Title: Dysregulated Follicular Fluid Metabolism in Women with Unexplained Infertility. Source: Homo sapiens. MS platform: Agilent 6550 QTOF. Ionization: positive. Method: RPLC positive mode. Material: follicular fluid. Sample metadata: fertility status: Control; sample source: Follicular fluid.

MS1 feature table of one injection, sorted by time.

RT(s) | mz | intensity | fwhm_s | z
1124 | 225.064 | 4.1e2 | 15 | -
1124 | 360.927 | 4.0e2 | 46 | -
1124 | 486.794 | 3.9e2 | 28 | -
1124 | 122.021 | 3.0e2 | 22 | -
1124 | 271.053 | 2.9e2 | 32 | -
1125 | 192.014 | 1.2e3 | 23 | -
1125 | 144.995 | 1.1e3 | 103 | -
1125 | 161.068 | 8.3e2 | 122 | -
1125 | 229.065 | 6.7e2 | 99 | -
1125 | 378.936 | 6.5e2 | 127 | -
1125 | 267.073 | 4.5e2 | 23 | -
1125 | 312.321 | 4.3e2 | 122 | -
1125 | 216.023 | 4.1e2 | 45 | -
1127 | 118.992 | 1.2e3 | 108 | -
1127 | 120.049 | 1.2e3 | 52 | -
1127 | 161.055 | 1.1e3 | 64 | -
1127 | 159.066 | 9.2e2 | 43 | -
1127 | 199.089 | 7.9e2 | 81 | -
1127 | 231.051 | 5.3e2 | 98 | -
1127 | 360.699 | 5.0e2 | 64 | -
1127 | 129.071 | 4.8e2 | 24 | -
1127 | 154.130 | 4.2e2 | 43 | -
1127 | 230.097 | 4.1e2 | 34 | -
1127 | 370.877 | 3.9e2 | 20 | -
1131 | 121.036 | 1.7e3 | 12 | -
1131 | 133.983 | 1.1e3 | 134 | -
1131 | 192.027 | 1.1e3 | 23 | -
1131 | 132.063 | 7.3e2 | 97 | -
1131 | 219.112 | 6.2e2 | 72 | -
1131 | 147.980 | 6.2e2 | 112 | -
1131 | 150.055 | 5.7e2 | 83 | -
1131 | 242.869 | 4.4e2 | 90 | -
1131 | 216.062 | 4.2e2 | 22 | -
1131 | 149.997 | 4.2e2 | 47 | -
1131 | 199.974 | 4.1e2 | 58 | -
1133 | 203.048 | 8.1e2 | 45 | -
1133 | 101.078 | 7.5e2 | 110 | -
1133 | 101.022 | 7.5e2 | 10 | -
1133 | 221.021 | 5.3e2 | 98 | -
1133 | 160.002 | 4.9e2 | 51 | -
1133 | 205.043 | 4.5e2 | 52 | -
1133 | 178.105 | 4.3e2 | 29 | -
1133 | 234.074 | 4.2e2 | 16 | -
1133 | 128.141 | 3.5e2 | 29 | -
1136 | 137.064 | 2.2e3 | 134 | -
1136 | 189.018 | 1.4e3 | 77 | -
1136 | 138.961 | 6.5e2 | 77 | -
1136 | 101.058 | 5.0e2 | 54 | -
1136 | 237.145 | 4.2e2 | 49 | -
1136 | 194.838 | 4.0e2 | 22 | -
1136 | 116.970 | 3.8e2 | 23 | -
1136 | 122.094 | 3.5e2 | 39 | -
1137 | 179.022 | 1.8e3 | 323 | -
1137 | 143.038 | 1.2e3 | 138 | -
1137 | 157.050 | 1.0e3 | 122 | -
1137 | 120.088 | 9.7e2 | 40 | -
1137 | 262.927 | 6.5e2 | 93 | -
1137 | 102.126 | 5.2e2 | 67 | -
1137 | 304.905 | 4.5e2 | 36 | -
1137 | 162.110 | 4.2e2 | 47 | -
1137 | 100.531 | 4.0e2 | 25 | -
1142 | 259.050 | 1.4e3 | 67 | -
1142 | 192.022 | 1.3e3 | 25 | -
1142 | 153.065 | 7.9e2 | 28 | -
1142 | 253.008 | 6.7e2 | 32 | -
1142 | 277.973 | 6.5e2 | 94 | -
1142 | 193.046 | 6.1e2 | 100 | -
1142 | 160.093 | 5.0e2 | 68 | -
1142 | 281.087 | 4.4e2 | 22 | -
1142 | 204.885 | 4.1e2 | 47 | -
1142 | 172.953 | 3.6e2 | 47 | -
1142 | 103.053 | 3.5e2 | 29 | -
1144 | 197.115 | 5.5e2 | 21 | -
1144 | 362.860 | 4.0e2 | 38 | -
1144 | 156.577 | 3.9e2 | 23 | -
1144 | 111.967 | 3.8e2 | 23 | -
1144 | 180.949 | 3.7e2 | 12 | -
1144 | 160.972 | 3.7e2 | 59 | -
1144 | 183.911 | 3.3e2 | 21 | -
1144 | 304.822 | 2.8e2 | 25 | -
1147 | 278.968 | 5.4e2 | 86 | -
1147 | 207.059 | 5.0e2 | 56 | -
1147 | 259.111 | 4.6e2 | 39 | -
1147 | 219.019 | 3.7e2 | 39 | -
1147 | 150.090 | 3.6e2 | 21 | -
1147 | 170.991 | 3.5e2 | 12 | -
1147 | 302.956 | 3.1e2 | 29 | -
1149 | 127.071 | 8.3e2 | 12 | -
1149 | 175.113 | 6.1e2 | 67 | -
1149 | 252.105 | 5.4e2 | 51 | -
1149 | 215.015 | 5.2e2 | 30 | -
1149 | 128.574 | 4.9e2 | 51 | -
1149 | 300.827 | 4.9e2 | 57 | -
1149 | 205.080 | 4.8e2 | 22 | -
1149 | 170.045 | 4.7e2 | 18 | -
1149 | 225.063 | 4.2e2 | 14 | -
1149 | 275.978 | 4.0e2 | 95 | -
1149 | 370.349 | 3.7e2 | 40 | -
1149 | 165.124 | 3.7e2 | 39 | -
1149 | 285.053 | 3.5e2 | 8 | -
1154 | 207.134 | 6.5e2 | 71 | -
1154 | 101.020 | 6.0e2 | 22 | -
1154 | 302.824 | 5.3e2 | 188 | -
1154 | 313.269 | 4.7e2 | 91 | -
1154 | 241.952 | 3.8e2 | 57 | -
1154 | 521.504 | 2.9e2 | 14 | -
1155 | 174.951 | 5.1e2 | 36 | -
1155 | 183.062 | 3.7e2 | 17 | -
1155 | 163.109 | 2.9e2 | 25 | -
1156 | 192.013 | 1.3e3 | 93 | -
1156 | 267.078 | 5.5e2 | 31 | -
1156 | 167.067 | 5.1e2 | 9 | -
1156 | 198.052 | 4.9e2 | 23 | -
1156 | 275.005 | 4.5e2 | 14 | -
1156 | 357.057 | 4.4e2 | 62 | -
1156 | 122.024 | 4.0e2 | 34 | -
1156 | 145.131 | 3.9e2 | 42 | -
1156 | 169.014 | 3.2e2 | 40 | -
1158 | 215.087 | 9.5e2 | 57 | -
1158 | 215.055 | 8.6e2 | 114 | -
1158 | 164.036 | 6.7e2 | 42 | -
1158 | 170.050 | 5.7e2 | 17 | -
1158 | 214.072 | 4.4e2 | 50 | -
1158 | 120.029 | 3.9e2 | 9 | -
1158 | 253.212 | 3.7e2 | 37 | -
1158 | 194.922 | 3.5e2 | 16 | -
1158 | 265.248 | 3.1e2 | 20 | -
1159 | 147.051 | 1.6e3 | 218 | -
1159 | 282.078 | 4.0e2 | 22 | -
1159 | 176.078 | 3.7e2 | 12 | -
1159 | 196.855 | 3.4e2 | 38 | -
1159 | 292.945 | 3.2e2 | 25 | -
1159 | 211.129 | 2.9e2 | 13 | -
1162 | 100.051 | 9.0e2 | 34 | -
1162 | 243.922 | 7.7e2 | 16 | -
1162 | 236.070 | 5.7e2 | 28 | -
1162 | 237.066 | 3.9e2 | 16 | -
1162 | 242.919 | 3.9e2 | 25 | -
1162 | 418.656 | 3.8e2 | 18 | -
1162 | 158.115 | 3.3e2 | 14 | -
1166 | 131.012 | 6.4e2 | 38 | -
1166 | 281.088 | 3.9e2 | 42 | -
1166 | 143.957 | 3.8e2 | 20 | -
1166 | 156.008 | 3.2e2 | 10 | -
1166 | 370.350 | 3.0e2 | 18 | -
1166 | 293.206 | 3.0e2 | 31 | -
1167 | 364.718 | 4.8e2 | 42 | -
1167 | 166.084 | 4.5e2 | 48 | -
1167 | 204.886 | 3.6e2 | 23 | -
1167 | 185.994 | 3.5e2 | 30 | -
1167 | 271.054 | 3.4e2 | 16 | -
1169 | 199.091 | 6.7e2 | 33 | -
1169 | 255.104 | 5.4e2 | 85 | -
1169 | 105.043 | 5.3e2 | 25 | -
1169 | 145.098 | 4.0e2 | 113 | -
1169 | 164.069 | 3.6e2 | 17 | -
1169 | 213.065 | 3.5e2 | 11 | -
1170 | 171.060 | 6.7e2 | 31 | -
1170 | 197.075 | 5.8e2 | 26 | -
1170 | 111.009 | 5.3e2 | 19 | -
1170 | 205.119 | 3.9e2 | 14 | -
1170 | 360.864 | 3.9e2 | 24 | -
1170 | 103.036 | 3.3e2 | 26 | -
1170 | 128.141 | 3.2e2 | 13 | -
1170 | 140.961 | 3.0e2 | 22 | -
1171 | 192.028 | 1.5e3 | 52 | -
1171 | 192.927 | 1.0e3 | 69 | -
1171 | 241.045 | 7.8e2 | 50 | -
1171 | 236.146 | 6.3e2 | 47 | -
1171 | 252.105 | 5.4e2 | 25 | -
1171 | 234.074 | 5.2e2 | 13 | -
1171 | 142.084 | 4.4e2 | 37 | -
1171 | 426.671 | 4.4e2 | 15 | -
1171 | 119.549 | 4.3e2 | 20 | -
1172 | 119.566 | 1.0e3 | 16 | -
1172 | 120.088 | 9.0e2 | 21 | -
1172 | 259.080 | 6.0e2 | 146 | -
1172 | 100.531 | 5.8e2 | 14 | -
1172 | 199.047 | 5.8e2 | 25 | -
1172 | 243.082 | 4.3e2 | 14 | -
1172 | 160.002 | 3.9e2 | 11 | -
1172 | 385.340 | 3.5e2 | 20 | -
1176 | 157.971 | 5.5e2 | 25 | -
1176 | 203.078 | 4.1e2 | 8 | -
1176 | 216.059 | 3.8e2 | 11 | -
1176 | 418.656 | 3.1e2 | 11 | -
1176 | 127.110 | 2.4e2 | 12 | -
1178 | 205.039 | 5.0e2 | 18 | -
1178 | 230.097 | 4.6e2 | 23 | -
1178 | 190.123 | 4.5e2 | 48 | -
1178 | 207.983 | 3.5e2 | 25 | -
1179 | 142.048 | 1.1e3 | 43 | -
1179 | 197.072 | 5.9e2 | 10 | -
1179 | 237.060 | 5.5e2 | 42 | -
1179 | 148.092 | 4.7e2 | 21 | -
1179 | 170.045 | 4.0e2 | 6 | -
1179 | 157.128 | 3.8e2 | 8 | -
1179 | 252.797 | 3.8e2 | 9 | -
1180 | 191.103 | 4.8e2 | 29 | -
1180 | 317.237 | 4.6e2 | 13 | -
1180 | 183.911 | 4.2e2 | 6 | -
1180 | 119.548 | 4.1e2 | 32 | -
1181 | 189.032 | 1.2e3 | 98 | -
1181 | 161.011 | 6.9e2 | 34 | -
1181 | 106.064 | 5.7e2 | 158 | -
1181 | 250.980 | 5.1e2 | 33 | -
1181 | 107.025 | 4.7e2 | 14 | -
1181 | 114.965 | 4.2e2 | 18 | -
1181 | 256.817 | 3.8e2 | 42 | -
1181 | 313.212 | 3.1e2 | 20 | -
1182 | 147.050 | 1.4e3 | 19 | -
1182 | 173.009 | 7.9e2 | 12 | -
1182 | 159.060 | 7.8e2 | 17 | -
1182 | 103.953 | 4.7e2 | 26 | -
1182 | 144.040 | 3.9e2 | 26 | -
1182 | 102.012 | 3.8e2 | 17 | -
1182 | 362.696 | 3.3e2 | 24 | -
1182 | 352.956 | 2.6e2 | 12 | -
1183 | 172.014 | 1.7e3 | 37 | -
1183 | 101.078 | 8.2e2 | 15 | -
1183 | 195.097 | 5.6e2 | 69 | -
1183 | 214.013 | 5.0e2 | 79 | -
1183 | 179.102 | 4.3e2 | 10 | -
1183 | 182.982 | 3.8e2 | 25 | -
1184 | 153.051 | 7.5e2 | 9 | -
1184 | 297.238 | 4.6e2 | 13 | -
1184 | 312.771 | 4.1e2 | 26 | -
1184 | 297.996 | 3.8e2 | 36 | -
1184 | 101.992 | 3.5e2 | 15 | -
1184 | 162.109 | 3.3e2 | 10 | -
1184 | 215.014 | 3.3e2 | 18 | -
1184 | 244.866 | 3.3e2 | 9 | -
1188 | 126.055 | 6.5e2 | 33 | -
1188 | 164.046 | 6.1e2 | 9 | -
1188 | 211.058 | 5.2e2 | 17 | -
1188 | 178.105 | 4.2e2 | 22 | -
1188 | 190.122 | 3.8e2 | 21 | -
1188 | 429.367 | 3.5e2 | 35 | -
1188 | 146.977 | 3.4e2 | 7 | -
1189 | 120.089 | 9.5e2 | 16 | -
1189 | 130.062 | 7.0e2 | 57 | -
1189 | 209.150 | 5.2e2 | 76 | -
1189 | 360.699 | 5.0e2 | 47 | -
1189 | 223.129 | 4.2e2 | 63 | -
1189 | 301.963 | 4.1e2 | 49 | -
1189 | 169.120 | 3.3e2 | 13 | -
1189 | 110.974 | 3.3e2 | 10 | -
1189 | 369.081 | 3.0e2 | 12 | -
1190 | 102.126 | 3.6e2 | 13 | -
1190 | 221.021 | 3.3e2 | 18 | -
1191 | 153.062 | 7.7e2 | 39 | -
1191 | 194.010 | 5.7e2 | 28 | -
1191 | 150.073 | 4.0e2 | 12 | -
1192 | 134.078 | 7.0e2 | 91 | -
1192 | 129.969 | 6.6e2 | 9 | -
1192 | 178.992 | 6.4e2 | 44 | -
1192 | 144.980 | 4.8e2 | 14 | -
1192 | 115.036 | 4.3e2 | 10 | -
1193 | 136.038 | 9.3e2 | 35 | -
1193 | 103.053 | 6.8e2 | 15 | -
1193 | 391.280 | 4.9e2 | 19 | -
1193 | 358.870 | 3.9e2 | 39 | -
1193 | 149.130 | 3.9e2 | 25 | -
1193 | 236.068 | 2.9e2 | 13 | -
1194 | 120.049 | 1.0e3 | 71 | -
1194 | 161.055 | 9.5e2 | 15 | -
1194 | 169.050 | 6.3e2 | 172 | -
1194 | 101.018 | 6.2e2 | 32 | -
1194 | 100.050 | 5.8e2 | 13 | -
1194 | 193.044 | 5.6e2 | 13 | -
1194 | 225.109 | 4.8e2 | 14 | -
1194 | 157.131 | 4.6e2 | 15 | -
1194 | 304.904 | 3.3e2 | 14 | -
1194 | 261.128 | 3.1e2 | 26 | -
1195 | 174.073 | 7.6e2 | 61 | -
1195 | 143.079 | 6.5e2 | 124 | -
1195 | 283.259 | 6.3e2 | 192 | -
1195 | 150.982 | 5.0e2 | 99 | -
1195 | 199.045 | 4.7e2 | 11 | -
1195 | 383.325 | 4.3e2 | 40 | -
1195 | 145.131 | 4.0e2 | 48 | -
1195 | 454.871 | 3.4e2 | 12 | -
1195 | 510.833 | 3.2e2 | 30 | -
1195 | 175.144 | 3.2e2 | 14 | -
1198 | 141.037 | 9.3e2 | 13 | -
1198 | 231.081 | 5.6e2 | 39 | -
1198 | 182.060 | 5.2e2 | 62 | -
1198 | 128.961 | 4.9e2 | 71 | -
1198 | 163.110 | 4.7e2 | 60 | -
1198 | 385.341 | 4.6e2 | 17 | -
1198 | 170.020 | 3.9e2 | 27 | -
1202 | 127.071 | 1.1e3 | 39 | -
1202 | 120.084 | 8.9e2 | 20 | -
1202 | 166.083 | 5.1e2 | 17 | -
1202 | 282.274 | 4.1e2 | 53 | -
1202 | 370.350 | 3.5e2 | 12 | -
1202 | 219.023 | 3.2e2 | 14 | -
1202 | 154.130 | 3.0e2 | 15 | -
1202 | 253.103 | 2.9e2 | 13 | -
1203 | 205.041 | 3.9e2 | 17 | -
1203 | 181.985 | 3.6e2 | 12 | -
1204 | 211.130 | 3.8e2 | 36 | -
1204 | 185.026 | 3.5e2 | 11 | -
1204 | 478.611 | 3.2e2 | 27 | -
1204 | 241.213 | 2.8e2 | 10 | -
1204 | 170.091 | 2.6e2 | 14 | -
1205 | 189.064 | 6.3e2 | 25 | -
1205 | 167.140 | 6.0e2 | 17 | -
1205 | 252.106 | 5.2e2 | 26 | -
1205 | 282.079 | 5.1e2 | 130 | -
1205 | 286.930 | 4.9e2 | 29 | -
1205 | 131.012 | 4.5e2 | 14 | -
1205 | 188.087 | 4.2e2 | 12 | -
1205 | 207.059 | 4.1e2 | 35 | -
1206 | 199.087 | 6.9e2 | 31 | -
1206 | 256.044 | 5.4e2 | 92 | -
1206 | 122.095 | 4.0e2 | 30 | -
1207 | 146.078 | 1.3e3 | 99 | -
1207 | 140.067 | 1.0e3 | 83 | -
1207 | 259.053 | 9.2e2 | 21 | -
1207 | 351.202 | 4.6e2 | 65 | -
1207 | 183.910 | 4.3e2 | 39 | -
1208 | 164.926 | 8.2e2 | 114 | -
1208 | 148.094 | 5.8e2 | 19 | -
1208 | 219.020 | 5.0e2 | 24 | -
1208 | 214.049 | 4.3e2 | 13 | -
1208 | 196.065 | 4.1e2 | 19 | -
1208 | 175.110 | 3.8e2 | 22 | -
1208 | 223.130 | 3.7e2 | 12 | -
1208 | 341.300 | 2.7e2 | 18 | -
1212 | 178.068 | 9.6e2 | 30 | -
1212 | 241.044 | 7.1e2 | 51 | -
1214 | 172.003 | 1.7e3 | 24 | -
1214 | 148.039 | 1.1e3 | 118 | -
1214 | 215.087 | 9.6e2 | 108 | -
1214 | 155.069 | 9.1e2 | 40 | -
1214 | 153.062 | 7.3e2 | 24 | -
1214 | 109.026 | 7.2e2 | 21 | -
1214 | 145.099 | 5.4e2 | 73 | -
1214 | 216.024 | 4.5e2 | 69 | -
1214 | 190.122 | 4.0e2 | 21 | -
1214 | 182.078 | 3.6e2 | 24 | -
1214 | 274.269 | 3.5e2 | 34 | -
1215 | 240.081 | 7.3e2 | 56 | -
1215 | 171.980 | 4.8e2 | 12 | -
1216 | 231.049 | 5.1e2 | 16 | -
1216 | 214.012 | 4.9e2 | 48 | -
1216 | 149.130 | 4.4e2 | 19 | -
1216 | 199.974 | 4.1e2 | 37 | -
1217 | 275.006 | 3.8e2 | 28 | -
1217 | 215.015 | 3.4e2 | 32 | -
1217 | 169.120 | 3.2e2 | 28 | -
1217 | 476.614 | 2.8e2 | 24 | -
1218 | 203.048 | 6.5e2 | 60 | -
1218 | 133.062 | 6.1e2 | 27 | -
1218 | 134.079 | 5.7e2 | 16 | -
1218 | 182.982 | 4.4e2 | 13 | -
1218 | 175.114 | 4.3e2 | 23 | -
1218 | 146.977 | 3.8e2 | 18 | -
1218 | 278.969 | 3.7e2 | 11 | -
1219 | 102.946 | 6.6e2 | 33 | -
1219 | 259.038 | 6.3e2 | 12 | -
1219 | 281.089 | 5.0e2 | 48 | -
1219 | 216.966 | 4.9e2 | 39 | -
1219 | 262.927 | 4.1e2 | 41 | -
1219 | 140.987 | 3.7e2 | 27 | -
1219 | 103.037 | 3.4e2 | 30 | -
1219 | 540.590 | 2.8e2 | 15 | -
1224 | 206.098 | 5.0e2 | 11 | -
1224 | 238.096 | 4.9e2 | 12 | -
1224 | 231.055 | 4.2e2 | 11 | -
1226 | 168.062 | 6.0e2 | 35 | -
1226 | 267.078 | 5.8e2 | 40 | -
1226 | 128.576 | 5.5e2 | 13 | -
1226 | 196.860 | 3.6e2 | 35 | -
1227 | 239.026 | 7.7e2 | 25 | -
1227 | 129.068 | 3.8e2 | 6 | -
1227 | 214.079 | 3.6e2 | 31 | -
1227 | 225.108 | 3.5e2 | 17 | -
1227 | 103.053 | 3.5e2 | 11 | -
1228 | 189.018 | 1.1e3 | 53 | -
1228 | 178.064 | 8.0e2 | 15 | -
1228 | 197.074 | 5.1e2 | 35 | -
1228 | 237.064 | 5.0e2 | 19 | -
1228 | 332.225 | 4.1e2 | 43 | -
1228 | 205.118 | 3.6e2 | 16 | -
1228 | 273.090 | 3.0e2 | 13 | -
1229 | 112.967 | 7.6e2 | 11 | -
1229 | 251.086 | 4.2e2 | 16 | -
1229 | 204.062 | 3.3e2 | 17 | -
1229 | 128.557 | 2.8e2 | 11 | -
1230 | 146.059 | 1.5e3 | 137 | -
1230 | 132.063 | 6.6e2 | 44 | -
1230 | 178.993 | 4.9e2 | 100 | -
1231 | 161.056 | 9.1e2 | 22 | -
1231 | 111.009 | 6.1e2 | 55 | -
1231 | 142.084 | 4.7e2 | 74 | -
1231 | 179.139 | 4.0e2 | 26 | -
1231 | 297.236 | 3.4e2 | 20 | -
1231 | 245.919 | 3.2e2 | 10 | -
